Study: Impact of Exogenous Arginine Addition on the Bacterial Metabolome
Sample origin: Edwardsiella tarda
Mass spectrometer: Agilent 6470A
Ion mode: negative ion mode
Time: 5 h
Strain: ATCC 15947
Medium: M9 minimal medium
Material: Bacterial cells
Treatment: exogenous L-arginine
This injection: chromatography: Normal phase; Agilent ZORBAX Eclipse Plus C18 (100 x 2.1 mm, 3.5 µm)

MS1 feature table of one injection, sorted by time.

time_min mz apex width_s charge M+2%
5.70 392.183 7.1e5 7 - -
5.70 221.024 6.3e5 17 - -
5.70 227.092 5.8e5 5 - -
5.71 257.005 3.3e6 27 - -
5.71 255.026 3.2e6 26 - -
5.71 796.372 2.4e6 4 2 -
5.71 331.021 2.4e6 50 - -
5.71 340.187 1.5e6 4 - -
5.71 313.031 1.1e6 44 - -
5.71 1084.061 9.9e5 4 2 -
5.71 454.230 7.9e5 3 - -
5.71 204.066 5.9e5 4 - -
5.71 429.271 5.4e5 2 - -
5.71 177.956 5.0e5 22 - -
5.72 236.979 2.6e6 19 - -
5.72 695.333 1.9e6 4 2 -
5.72 159.044 1.7e6 4 - -
5.72 569.367 1.2e6 4 - -
5.72 303.048 1.1e6 4 - -
5.72 333.056 1.0e6 4 - -
5.72 263.051 9.9e5 3 - -
5.72 542.319 8.3e5 7 - -
5.72 187.060 6.9e5 3 - -
5.72 111.080 5.9e5 2 - -
5.73 206.082 1.8e6 4 - -
5.73 231.123 1.4e6 4 - -
5.73 612.373 1.1e6 4 - -
5.73 676.369 9.1e5 4 - -
5.73 219.008 8.1e5 32 - -
5.73 351.121 7.5e5 5 - -
5.73 859.926 6.2e5 2 - -
5.73 261.851 5.1e5 23 - -
5.74 441.308 3.4e6 5 1 -
5.74 274.995 3.3e6 51 - -
5.74 345.119 2.2e6 4 - -
5.74 367.066 1.9e6 4 - -
5.74 345.037 1.0e6 32 - -
5.74 361.151 1.0e6 4 - -
5.74 253.030 6.9e5 27 - -
5.74 437.970 6.0e5 8 - -
5.74 356.255 5.9e5 2 - -
5.75 286.994 3.9e6 56 - -
5.75 317.004 3.7e6 63 - -
5.75 154.991 3.2e6 25 - -
5.75 188.997 2.7e6 29 - -
5.75 866.360 2.4e6 4 1 -
5.75 266.990 2.1e6 31 - -
5.75 641.316 1.4e6 4 - -
5.75 198.982 1.2e6 19 - -
5.75 225.074 9.7e5 4 - -
5.75 427.131 9.4e5 3 - -
5.75 498.330 6.8e5 2 - -
5.75 1087.055 6.0e5 2 - -
5.76 1076.064 2.1e6 4 2 -
5.76 301.030 1.7e6 4 - -
5.76 284.981 1.4e6 16 - -
5.76 205.029 1.4e6 31 - -
5.76 309.978 1.2e6 3 - -
5.76 267.046 1.2e6 4 - -
5.76 215.013 9.7e5 36 - -
5.76 166.014 8.4e5 4 - -
5.77 202.109 2.1e6 4 - -
5.77 357.084 1.8e6 4 - -
5.77 255.052 1.7e6 5 - -
5.77 261.134 1.6e6 4 - -
5.77 217.108 1.0e6 4 - -
5.77 496.937 9.5e5 22 - -
5.77 245.150 8.6e5 3 - -
5.77 1020.370 7.6e5 3 - -
5.78 301.010 3.6e6 44 - -
5.78 341.023 1.8e6 5 - -
5.78 159.065 1.4e6 6 - -
5.78 327.988 1.1e6 4 - -
5.78 620.240 9.8e5 2 - -
5.78 512.345 7.2e5 5 - -
5.78 314.008 6.7e5 2 - -
5.78 194.924 5.7e5 28 - -
5.78 332.982 4.8e5 18 - -
5.79 200.129 3.1e6 4 - -
5.79 232.097 1.8e6 5 - -
5.79 228.993 1.8e6 10 - -
5.79 115.075 1.3e6 3 - -
5.79 201.076 1.2e6 4 - -
5.79 159.102 1.2e6 4 - -
5.79 164.034 9.9e5 4 - -
5.79 246.983 9.3e5 16 - -
5.79 289.122 6.9e5 2 - -
5.79 149.002 4.6e5 26 - -
5.80 189.076 8.9e5 4 - -
5.80 155.011 6.0e5 22 - -
5.80 124.015 5.9e5 3 - -
5.80 245.024 5.8e5 25 - -
5.81 225.007 3.3e6 5 - -
5.81 591.315 1.3e6 4 - -
5.81 302.985 9.7e5 5 - -
5.81 207.029 9.4e5 2 - -
5.81 137.001 8.9e5 21 - -
5.81 181.050 7.8e5 4 - -
5.81 684.338 7.5e5 3 - -
5.81 303.913 5.9e5 41 - -
